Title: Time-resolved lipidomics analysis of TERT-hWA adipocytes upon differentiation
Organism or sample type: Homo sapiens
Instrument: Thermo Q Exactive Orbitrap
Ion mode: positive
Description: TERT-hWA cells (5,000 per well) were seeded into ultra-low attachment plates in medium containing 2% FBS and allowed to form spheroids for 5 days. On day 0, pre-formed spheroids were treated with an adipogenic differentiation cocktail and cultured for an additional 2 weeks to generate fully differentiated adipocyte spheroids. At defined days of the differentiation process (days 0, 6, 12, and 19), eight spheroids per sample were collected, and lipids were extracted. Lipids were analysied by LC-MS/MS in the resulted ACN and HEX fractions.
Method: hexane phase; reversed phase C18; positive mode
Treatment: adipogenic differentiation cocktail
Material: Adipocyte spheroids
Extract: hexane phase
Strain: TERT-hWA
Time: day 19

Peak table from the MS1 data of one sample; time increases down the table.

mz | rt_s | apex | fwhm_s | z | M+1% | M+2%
264.9285 | 835 | 6.9e4 | 641 | - | - | -
695.5993 | 835 | 6.8e4 | 38 | - | - | -
937.6725 | 835 | 6.0e4 | 13 | - | - | -
300.2169 | 835 | 5.3e4 | 265 | - | - | -
393.2877 | 835 | 5.1e4 | 30 | - | - | -
820.7769 | 835 | 4.7e4 | 13 | - | - | -
304.3000 | 835 | 4.6e4 | 300 | - | - | -
422.2901 | 835 | 4.6e4 | 16 | - | - | -
742.7607 | 835 | 3.8e4 | 19 | - | - | -
717.4821 | 838 | 2.5e5 | 11 | 1 | 37 | 24
1049.7992 | 838 | 2.3e5 | 19 | 1 | 65 | 26
795.4977 | 838 | 1.9e5 | 13 | 1 | 45 | -
637.5407 | 838 | 1.8e5 | 13 | - | - | -
793.6147 | 838 | 1.6e5 | 19 | 1 | 45 | -
808.7026 | 838 | 1.4e5 | 22 | 1 | 61 | -
863.4857 | 838 | 1.3e5 | 11 | - | - | -
724.6089 | 838 | 1.3e5 | 11 | - | - | -
770.6481 | 838 | 1.1e5 | 13 | - | - | -
431.9177 | 838 | 8.2e4 | 427 | - | - | -
281.1651 | 838 | 5.1e4 | 156 | - | - | -
541.4508 | 838 | 4.5e4 | 51 | - | - | -
284.9935 | 838 | 4.4e4 | 83 | - | - | -
429.3190 | 838 | 4.3e4 | 40 | - | - | -
355.2830 | 840 | 1.5e5 | 14 | - | - | -
606.7874 | 840 | 5.5e4 | 378 | - | - | -
814.6632 | 840 | 5.1e4 | 16 | - | - | -
557.4461 | 840 | 4.4e4 | 51 | - | - | -
253.2162 | 840 | 4.2e4 | 62 | - | - | -
745.5938 | 843 | 2.1e5 | 19 | 1 | 41 | -
740.6384 | 843 | 1.9e5 | 19 | 1 | 52 | -
642.5680 | 843 | 1.0e5 | 54 | - | - | -
838.8383 | 843 | 9.4e4 | 384 | - | - | -
366.2639 | 843 | 4.2e4 | 32 | - | - | -
811.6409 | 846 | 4.7e4 | 16 | - | - | -
368.8718 | 848 | 5.7e4 | 46 | - | - | -
603.5229 | 848 | 4.9e4 | 30 | - | - | -
316.2121 | 848 | 4.5e4 | 59 | - | - | -
800.5895 | 851 | 2.3e5 | 14 | 1 | 61 | -
694.5973 | 851 | 1.0e5 | 46 | - | - | -
732.6128 | 851 | 9.4e4 | 24 | - | - | -
465.3775 | 851 | 5.6e4 | 271 | - | - | -
685.4364 | 854 | 2.5e5 | 59 | - | - | -
701.4099 | 854 | 1.4e5 | 27 | 1 | 44 | -
699.5537 | 854 | 5.3e4 | 30 | - | - | -
456.2304 | 854 | 4.8e4 | 86 | - | - | -
604.7907 | 854 | 4.7e4 | 64 | - | - | -
886.7689 | 854 | 4.4e4 | 16 | - | - | -
436.8579 | 854 | 3.7e4 | 48 | - | - | -
746.5414 | 857 | 1.1e5 | 11 | - | - | -
780.5939 | 857 | 9.8e4 | 11 | - | - | -
751.4978 | 857 | 8.4e4 | 11 | - | - | -
426.8423 | 857 | 4.0e4 | 48 | - | - | -
337.2351 | 862 | 3.8e4 | 40 | - | - | -
409.2719 | 862 | 3.5e4 | 27 | - | - | -
802.6061 | 867 | 1.7e5 | 13 | 1 | 50 | -
807.5612 | 867 | 1.7e5 | 13 | 1 | 49 | -
689.5125 | 870 | 1.5e5 | 21 | 1 | 39 | -
271.0331 | 870 | 6.4e4 | 48 | - | - | -
335.1749 | 870 | 5.0e4 | 48 | - | - | -
271.2270 | 870 | 4.6e4 | 32 | - | - | -
351.0996 | 873 | 1.8e5 | 185 | - | - | -
806.6096 | 873 | 1.6e5 | 13 | 1 | 61 | -
783.5330 | 873 | 1.3e5 | 13 | - | - | -
429.2614 | 873 | 4.6e4 | 40 | - | - | -
643.5718 | 873 | 4.1e4 | 16 | - | - | -
311.1469 | 873 | 3.7e4 | 51 | - | - | -
352.2338 | 873 | 3.6e4 | 13 | - | - | -
276.2173 | 875 | 3.5e4 | 27 | - | - | -
857.6638 | 878 | 2.2e5 | 16 | 1 | 50 | -
571.4369 | 881 | 7.3e4 | 51 | - | - | -
391.1076 | 881 | 4.6e4 | 51 | - | - | -
267.1207 | 881 | 4.5e4 | 37 | - | - | -
454.2934 | 881 | 4.0e4 | 40 | - | - | -
400.9032 | 881 | 4.0e4 | 35 | - | - | -
553.4601 | 883 | 2.5e5 | 56 | 1 | 37 | -
274.2014 | 883 | 5.5e4 | 282 | - | - | -
385.2353 | 883 | 4.4e4 | 27 | - | - | -
317.3053 | 883 | 4.2e4 | 40 | - | - | -
352.1030 | 883 | 4.0e4 | 43 | - | - | -
385.1542 | 883 | 3.7e4 | 24 | - | - | -
402.3582 | 883 | 3.7e4 | 48 | - | - | -
831.6480 | 886 | 8.4e4 | 29 | 1 | 47 | -
855.6478 | 886 | 8.1e4 | 19 | - | - | -
800.3058 | 886 | 7.3e4 | 11 | - | - | -
394.3013 | 886 | 5.4e4 | 51 | - | - | -
349.0604 | 886 | 5.3e4 | 64 | - | - | -
269.0746 | 886 | 5.2e4 | 37 | - | - | -
313.1620 | 886 | 5.1e4 | 276 | - | - | -
442.3030 | 889 | 5.3e4 | 51 | - | - | -
285.1312 | 889 | 3.9e4 | 35 | - | - | -
694.7190 | 891 | 1.1e5 | 19 | 1 | 47 | -
631.5544 | 891 | 7.5e4 | 11 | - | - | -
896.7969 | 891 | 6.5e4 | 356 | - | - | -
732.6143 | 891 | 4.2e4 | 11 | - | - | -
865.6896 | 894 | 1.5e5 | 35 | - | - | -
299.2582 | 894 | 3.7e4 | 24 | - | - | -
283.1514 | 894 | 3.6e4 | 37 | - | - | -
280.2122 | 894 | 3.6e4 | 29 | - | - | -
755.5611 | 897 | 1.8e5 | 8 | - | - | -
813.6587 | 897 | 1.4e5 | 62 | 1 | 56 | -
860.7339 | 897 | 1.4e5 | 43 | 1 | 52 | -
266.1965 | 897 | 4.2e4 | 51 | - | - | -
332.9158 | 897 | 4.2e4 | 67 | - | - | -
762.6607 | 899 | 1.9e5 | 16 | 1 | 57 | -
808.7034 | 899 | 1.5e5 | 37 | - | - | -
619.5281 | 899 | 1.4e5 | 13 | - | - | -
269.1748 | 899 | 5.3e4 | 153 | - | - | -
549.4878 | 902 | 1.3e5 | 16 | - | - | -
411.3468 | 902 | 1.2e5 | 11 | - | - | -
725.6495 | 902 | 1.1e5 | 27 | - | - | -
687.5045 | 902 | 1.1e5 | 24 | - | - | -
614.5729 | 902 | 9.3e4 | 13 | - | - | -
866.6927 | 902 | 7.7e4 | 43 | - | - | -
965.7060 | 902 | 7.7e4 | 19 | - | - | -
296.2435 | 902 | 4.8e4 | 118 | - | - | -
707.5335 | 905 | 4.9e4 | 16 | - | - | -
906.8262 | 905 | 4.8e4 | 183 | - | - | -
460.3059 | 905 | 4.6e4 | 56 | - | - | -
330.3004 | 905 | 3.8e4 | 37 | - | - | -
762.8198 | 907 | 4.7e4 | 268 | - | - | -
271.2269 | 907 | 4.4e4 | 30 | - | - | -
295.2119 | 910 | 4.8e4 | 64 | - | - | -
288.1806 | 910 | 4.5e4 | 134 | - | - | -
760.6454 | 913 | 1.9e5 | 16 | 1 | 45 | -
682.6467 | 913 | 1.3e5 | 24 | - | - | -
258.1702 | 913 | 3.9e4 | 19 | - | - | -
755.5386 | 915 | 2.5e5 | 24 | 1 | 49 | -
752.6758 | 915 | 2.5e5 | 27 | 1 | 64 | -
724.6461 | 915 | 2.5e5 | 30 | - | - | -
409.3311 | 915 | 2.5e5 | 27 | 1 | 27 | -
1077.8315 | 915 | 1.9e5 | 30 | 1 | 80 | -
739.6634 | 915 | 1.2e5 | 27 | - | - | -
821.6469 | 915 | 1.1e5 | 27 | - | - | -
745.5135 | 915 | 9.2e4 | 22 | - | - | -
577.5187 | 915 | 9.1e4 | 11 | - | - | -
665.5726 | 915 | 7.5e4 | 19 | - | - | -
823.5264 | 915 | 7.0e4 | 30 | - | - | -
514.8761 | 915 | 5.1e4 | 383 | - | - | -
557.4456 | 915 | 4.2e4 | 51 | - | - | -
811.7219 | 918 | 1.4e5 | 19 | - | - | -
798.6827 | 918 | 7.9e4 | 22 | - | - | -
393.2879 | 918 | 5.3e4 | 30 | - | - | -
310.9131 | 918 | 5.3e4 | 442 | - | - | -
817.6835 | 918 | 4.8e4 | 11 | - | - | -
722.6290 | 921 | 1.5e5 | 19 | 1 | 56 | -
289.1412 | 921 | 5.1e4 | 75 | - | - | -
476.9048 | 921 | 4.5e4 | 46 | - | - | -
964.7856 | 921 | 4.5e4 | 153 | - | - | -
809.7074 | 924 | 7.3e4 | 59 | - | - | -
814.6607 | 924 | 6.7e4 | 11 | - | - | -
329.2300 | 924 | 5.5e4 | 410 | - | - | -
777.8129 | 924 | 4.9e4 | 91 | - | - | -
383.3153 | 926 | 2.0e5 | 25 | - | - | -
740.6764 | 926 | 1.3e5 | 14 | - | - | -
828.6202 | 926 | 5.1e4 | 11 | - | - | -
272.2223 | 926 | 4.5e4 | 83 | - | - | -
439.8724 | 926 | 3.9e4 | 24 | - | - | -
670.5989 | 929 | 1.8e5 | 40 | 1 | 54 | -
1051.8152 | 929 | 7.7e4 | 11 | - | - | -
726.6574 | 929 | 7.4e4 | 30 | - | - | -
366.2641 | 929 | 4.8e4 | 102 | - | - | -
285.2426 | 929 | 4.2e4 | 46 | - | - | -
762.8212 | 932 | 4.4e4 | 11 | - | - | -
847.7390 | 932 | 4.3e4 | 19 | - | - | -
513.4197 | 934 | 5.9e4 | 324 | - | - | -
740.5889 | 937 | 1.6e5 | 16 | - | - | -
774.5745 | 937 | 1.4e5 | 13 | - | - | -
717.5436 | 937 | 1.1e5 | 21 | - | - | -
779.5299 | 937 | 1.1e5 | 13 | - | - | -
755.5614 | 937 | 9.8e4 | 16 | 1 | 58 | -
645.5434 | 937 | 7.0e4 | 11 | - | - | -
640.5886 | 937 | 6.2e4 | 11 | - | - | -
271.0331 | 937 | 5.7e4 | 54 | - | - | -
604.7908 | 937 | 4.9e4 | 102 | - | - | -
438.3492 | 937 | 4.8e4 | 51 | - | - | -
266.1965 | 940 | 4.3e4 | 45 | - | - | -
751.6246 | 942 | 2.4e5 | 13 | 1 | 61 | -
773.6061 | 942 | 1.4e5 | 11 | 1 | 44 | -
675.5545 | 942 | 7.3e4 | 27 | - | - | -
442.3031 | 942 | 6.1e4 | 56 | - | - | -
429.2615 | 942 | 4.5e4 | 96 | - | - | -
850.7501 | 942 | 4.4e4 | 13 | - | - | -
455.3141 | 942 | 4.2e4 | 27 | - | - | -
615.4882 | 942 | 4.1e4 | 43 | - | - | -
283.1515 | 942 | 3.6e4 | 19 | - | - | -
462.1471 | 945 | 5.3e4 | 169 | - | - | -
385.2353 | 945 | 4.6e4 | 27 | - | - | -
571.4362 | 948 | 6.3e4 | 43 | - | - | -
285.1312 | 948 | 4.1e4 | 13 | - | - | -
454.2933 | 948 | 4.1e4 | 27 | - | - | -
332.8403 | 948 | 3.9e4 | 19 | - | - | -
727.5859 | 950 | 1.1e5 | 19 | - | - | -
964.7855 | 950 | 4.2e4 | 29 | - | - | -
303.2895 | 950 | 4.0e4 | 40 | - | - | -
549.4885 | 953 | 1.2e5 | 13 | - | - | -
821.7229 | 953 | 1.1e5 | 11 | - | - | -
906.8270 | 953 | 4.5e4 | 21 | - | - | -
547.4730 | 953 | 4.5e4 | 11 | - | - | -
358.8543 | 953 | 4.5e4 | 32 | - | - | -
253.2163 | 953 | 4.3e4 | 29 | - | - | -
359.2542 | 953 | 4.2e4 | 37 | - | - | -
316.2122 | 953 | 4.0e4 | 13 | - | - | -
283.2261 | 953 | 3.9e4 | 24 | - | - | -
815.6745 | 956 | 1.5e5 | 29 | 1 | 53 | -
811.7225 | 956 | 6.7e4 | 24 | - | - | -
391.1075 | 956 | 4.8e4 | 62 | - | - | -
267.1207 | 956 | 4.2e4 | 24 | - | - | -
790.6925 | 958 | 2.5e5 | 27 | 1 | 58 | -
817.6894 | 958 | 2.5e5 | 16 | 1 | 50 | -
812.7342 | 958 | 2.0e5 | 16 | 1 | 53 | -
888.7659 | 958 | 1.3e5 | 102 | 1 | 46 | -
893.7226 | 958 | 1.0e5 | 72 | 1 | 81 | -
557.4461 | 961 | 3.8e4 | 11 | - | - | -
346.0099 | 961 | 3.7e4 | 21 | - | - | -
857.6633 | 964 | 1.4e5 | 19 | 1 | 53 | -
974.8124 | 964 | 4.1e4 | 16 | - | - | -
330.3004 | 964 | 4.0e4 | 48 | - | - | -
883.6782 | 966 | 1.2e5 | 59 | 1 | 65 | -
311.1469 | 966 | 4.3e4 | 56 | - | - | -
567.8927 | 966 | 4.1e4 | 19 | - | - | -
304.3002 | 969 | 4.8e4 | 77 | - | - | -
356.3890 | 969 | 4.4e4 | 45 | - | - | -
317.1940 | 969 | 4.1e4 | 48 | - | - | -
793.6330 | 972 | 1.8e5 | 29 | 1 | 55 | -
1105.8633 | 972 | 9.5e4 | 21 | 1 | 77 | -
529.4625 | 972 | 7.1e4 | 13 | - | - | -
809.6073 | 972 | 6.4e4 | 24 | - | - | -
257.0997 | 972 | 3.7e4 | 13 | - | - | -
439.8723 | 974 | 4.7e4 | 16 | - | - | -
794.7238 | 977 | 1.8e5 | 21 | 1 | 59 | -
437.3627 | 977 | 8.4e4 | 19 | - | - | -
780.7080 | 977 | 8.0e4 | 21 | - | - | -
318.1911 | 977 | 5.2e4 | 239 | - | - | -
456.2306 | 977 | 4.4e4 | 75 | - | - | -
526.3617 | 977 | 3.9e4 | 29 | - | - | -
792.7030 | 980 | 5.0e4 | 27 | - | - | -
252.2172 | 980 | 4.3e4 | 24 | - | - | -
639.6602 | 980 | 4.2e4 | 19 | - | - | -
647.5591 | 982 | 1.4e5 | 13 | 1 | 46 | -
642.6039 | 982 | 9.7e4 | 13 | - | - | -
816.7097 | 982 | 5.3e4 | 11 | - | - | -
381.3411 | 982 | 4.4e4 | 19 | - | - | -
375.2147 | 982 | 4.4e4 | 19 | - | - | -
814.6932 | 985 | 7.9e4 | 48 | - | - | -
480.1585 | 985 | 3.8e4 | 35 | - | - | -
411.3470 | 988 | 7.9e4 | 19 | - | - | -
301.9005 | 988 | 7.9e4 | 719 | - | - | -
817.6867 | 988 | 7.2e4 | 11 | - | - | -
812.7340 | 988 | 6.9e4 | 13 | - | - | -
322.2227 | 988 | 5.0e4 | 37 | - | - | -
536.8032 | 993 | 5.9e4 | 797 | - | - | -
841.7665 | 993 | 5.1e4 | 19 | - | - | -
332.3314 | 993 | 5.1e4 | 45 | - | - | -
334.8372 | 993 | 4.0e4 | 16 | - | - | -
269.0746 | 996 | 4.6e4 | 93 | - | - | -
359.8592 | 996 | 4.6e4 | 62 | - | - | -
288.2172 | 996 | 4.5e4 | 13 | - | - | -
385.2354 | 996 | 4.0e4 | 24 | - | - | -
571.4354 | 998 | 5.8e4 | 35 | - | - | -
745.5750 | 1001 | 1.9e5 | 16 | 1 | 48 | -
752.6773 | 1001 | 1.4e5 | 19 | 1 | 56 | -
777.8131 | 1001 | 5.5e4 | 24 | - | - | -
442.3028 | 1001 | 5.3e4 | 43 | - | - | -
448.3510 | 1001 | 4.6e4 | 13 | - | - | -
920.3124 | 1004 | 1.7e5 | 13 | 1 | 82 | 80
446.8882 | 1004 | 6.7e4 | 703 | - | - | -
271.0331 | 1004 | 6.0e4 | 32 | - | - | -
470.8125 | 1004 | 5.8e4 | 236 | - | - | -
394.3016 | 1004 | 5.4e4 | 102 | - | - | -
332.8402 | 1004 | 4.1e4 | 27 | - | - | -
737.5739 | 1006 | 1.7e5 | 13 | 1 | 53 | -
732.6174 | 1006 | 1.3e5 | 16 | - | - | -
703.5851 | 1006 | 7.4e4 | 16 | - | - | -
335.1748 | 1006 | 5.5e4 | 91 | - | - | -
302.1447 | 1009 | 2.3e5 | 242 | - | - | -
698.6302 | 1009 | 1.2e5 | 21 | 1 | 55 | -
913.7262 | 1009 | 1.1e5 | 29 | 1 | 55 | -
886.6968 | 1009 | 7.9e4 | 38 | - | - | -
337.2351 | 1009 | 4.5e4 | 21 | - | - | -
253.1424 | 1009 | 4.0e4 | 27 | - | - | -
303.2896 | 1009 | 4.0e4 | 35 | - | - | -
393.2988 | 1012 | 2.1e5 | 247 | - | - | -
267.1206 | 1012 | 4.7e4 | 37 | - | - | -
478.8443 | 1014 | 2.0e5 | 775 | - | - | -
845.6640 | 1014 | 1.2e5 | 11 | 1 | 52 | -
755.6171 | 1014 | 9.1e4 | 35 | - | - | -
819.6489 | 1014 | 6.9e4 | 43 | - | - | -
338.2691 | 1014 | 4.2e4 | 13 | - | - | -
682.8064 | 1017 | 1.1e5 | 518 | - | - | -
699.5981 | 1017 | 7.2e4 | 11 | - | - | -
915.7432 | 1017 | 6.6e4 | 13 | - | - | -
342.8689 | 1020 | 1.7e5 | 850 | - | - | -
750.6618 | 1020 | 1.2e5 | 56 | 1 | 50 | -
548.8288 | 1020 | 1.1e5 | 740 | - | - | -
557.4458 | 1020 | 4.3e4 | 75 | - | - | -
906.7756 | 1022 | 7.5e4 | 11 | - | - | -
272.2586 | 1022 | 6.4e4 | 601 | - | - | -
804.7077 | 1025 | 1.8e5 | 14 | 1 | 60 | -
874.7870 | 1025 | 1.7e5 | 14 | 1 | 65 | -
863.6350 | 1025 | 1.5e5 | 14 | 1 | 68 | -
860.7710 | 1025 | 8.9e4 | 14 | - | - | -
918.8118 | 1025 | 8.0e4 | 56 | 1 | 63 | -
832.7410 | 1025 | 7.8e4 | 11 | - | - | -
1185.9244 | 1025 | 7.2e4 | 11 | - | - | -
861.6945 | 1025 | 6.0e4 | 13 | - | - | -
560.4234 | 1025 | 5.4e4 | 112 | - | - | -
400.2336 | 1025 | 4.2e4 | 24 | - | - | -
866.7234 | 1028 | 2.3e5 | 16 | 1 | 55 | 54
422.3267 | 1028 | 8.3e4 | 429 | - | - | -
974.8129 | 1028 | 4.9e4 | 70 | - | - | -
871.6793 | 1031 | 1.4e5 | 14 | 1 | 69 | 74
848.7694 | 1031 | 1.4e5 | 30 | 1 | 54 | -
1159.9101 | 1033 | 7.4e4 | 21 | - | - | -
271.2271 | 1033 | 5.8e4 | 75 | - | - | -
762.8200 | 1033 | 5.3e4 | 134 | - | - | -
257.0996 | 1033 | 4.6e4 | 11 | - | - | -
308.2072 | 1033 | 4.5e4 | 105 | - | - | -
822.7528 | 1036 | 9.0e4 | 19 | - | - | -
764.7494 | 1036 | 7.3e4 | 22 | - | - | -
834.7541 | 1036 | 6.4e4 | 27 | - | - | -
351.2432 | 1036 | 4.8e4 | 16 | - | - | -
840.7079 | 1039 | 2.0e5 | 19 | 1 | 74 | -
845.6637 | 1039 | 1.5e5 | 19 | 1 | 60 | -
780.7066 | 1039 | 7.0e4 | 19 | - | - | -
920.8268 | 1039 | 7.0e4 | 62 | - | - | -
251.1274 | 1039 | 5.3e4 | 182 | - | - | -
289.1412 | 1039 | 4.9e4 | 32 | - | - | -
283.1904 | 1039 | 4.4e4 | 43 | - | - | -
332.9154 | 1039 | 4.3e4 | 19 | - | - | -
641.8385 | 1041 | 7.3e4 | 538 | - | - | -
1160.9127 | 1041 | 5.5e4 | 16 | - | - | -
499.9051 | 1041 | 5.4e4 | 485 | - | - | -
300.2170 | 1041 | 5.0e4 | 126 | - | - | -
837.6392 | 1044 | 2.2e5 | 35 | 1 | 55 | 23
337.2351 | 1044 | 5.0e4 | 48 | - | - | -
478.1787 | 1044 | 4.9e4 | 233 | - | - | -
631.8101 | 1044 | 4.1e4 | 35 | - | - | -
880.7184 | 1047 | 2.5e5 | 13 | 1 | 56 | -
885.6709 | 1047 | 1.7e5 | 11 | 1 | 68 | -
268.1756 | 1047 | 5.5e4 | 391 | - | - | -
310.9131 | 1047 | 5.3e4 | 62 | - | - | -
400.2334 | 1047 | 4.7e4 | 54 | - | - | -
462.1471 | 1047 | 4.5e4 | 48 | - | - | -
283.1754 | 1047 | 4.5e4 | 38 | - | - | -
332.3314 | 1047 | 4.1e4 | 19 | - | - | -
733.5756 | 1049 | 2.2e5 | 19 | 1 | 48 | -
913.6695 | 1049 | 1.6e5 | 11 | - | - | -
359.2406 | 1049 | 1.4e5 | 430 | - | - | -
384.2079 | 1049 | 6.9e4 | 517 | - | - | -
271.1154 | 1049 | 6.0e4 | 298 | - | - | -
410.8566 | 1052 | 2.2e5 | 813 | - | - | -
546.8318 | 1052 | 1.6e5 | 762 | - | - | -
285.2426 | 1052 | 5.2e4 | 107 | - | - | -
385.7756 | 1052 | 5.0e4 | 32 | - | - | -
311.1470 | 1052 | 4.6e4 | 38 | - | - | -
439.8722 | 1052 | 4.5e4 | 38 | - | - | -
285.1313 | 1052 | 4.1e4 | 30 | - | - | -
338.2691 | 1055 | 5.0e4 | 48 | - | - | -
606.7876 | 1055 | 4.8e4 | 43 | - | - | -
429.2614 | 1055 | 4.2e4 | 32 | - | - | -
356.3890 | 1055 | 3.9e4 | 24 | - | - | -
809.6640 | 1057 | 2.0e5 | 24 | 1 | 57 | -
825.6379 | 1057 | 6.1e4 | 11 | - | - | -
253.1421 | 1057 | 4.3e4 | 35 | - | - | -
887.6532 | 1060 | 1.4e5 | 16 | 1 | 67 | -
293.1732 | 1060 | 5.2e4 | 434 | - | - | -
355.2821 | 1060 | 4.3e4 | 21 | - | - | -
505.8634 | 1063 | 1.1e5 | 622 | - | - | -
349.0604 | 1063 | 6.3e4 | 155 | - | - | -
251.1635 | 1063 | 5.7e4 | 252 | - | - | -
442.3033 | 1063 | 5.2e4 | 38 | - | - | -
701.4093 | 1063 | 5.0e4 | 38 | - | - | -
437.8756 | 1066 | 1.3e5 | 775 | - | - | -
799.6228 | 1066 | 1.1e5 | 16 | - | - | -
567.3217 | 1066 | 9.0e4 | 169 | - | - | -
571.4361 | 1066 | 5.3e4 | 16 | - | - | -
255.0589 | 1068 | 2.4e5 | 182 | - | - | -
773.6066 | 1068 | 1.0e5 | 13 | - | - | -
348.9904 | 1068 | 8.8e4 | 180 | - | - | -
469.3296 | 1068 | 8.7e4 | 239 | - | - | -
261.1101 | 1068 | 8.5e4 | 507 | - | - | -
299.1468 | 1068 | 7.1e4 | 378 | - | - | -
752.7909 | 1068 | 6.6e4 | 536 | - | - | -
331.2231 | 1068 | 6.1e4 | 244 | - | - | -
394.3014 | 1068 | 5.6e4 | 40 | - | - | -
719.8546 | 1068 | 5.5e4 | 412 | - | - | -
335.1748 | 1068 | 5.4e4 | 35 | - | - | -
272.2225 | 1068 | 4.6e4 | 22 | - | - | -
334.3317 | 1068 | 4.2e4 | 16 | - | - | -
429.8442 | 1068 | 4.1e4 | 22 | - | - | -
299.1103 | 1071 | 2.1e5 | 507 | - | - | -
441.2981 | 1071 | 2.0e5 | 244 | - | - | -
274.8815 | 1071 | 9.1e4 | 317 | - | - | -
350.9874 | 1071 | 8.4e4 | 164 | - | - | -
538.8002 | 1071 | 5.9e4 | 233 | - | - | -
352.2482 | 1071 | 5.5e4 | 260 | - | - | -
391.1076 | 1071 | 5.5e4 | 94 | - | - | -
271.0331 | 1071 | 5.2e4 | 38 | - | - | -
269.0746 | 1071 | 5.0e4 | 30 | - | - | -
563.8221 | 1071 | 4.7e4 | 48 | - | - | -
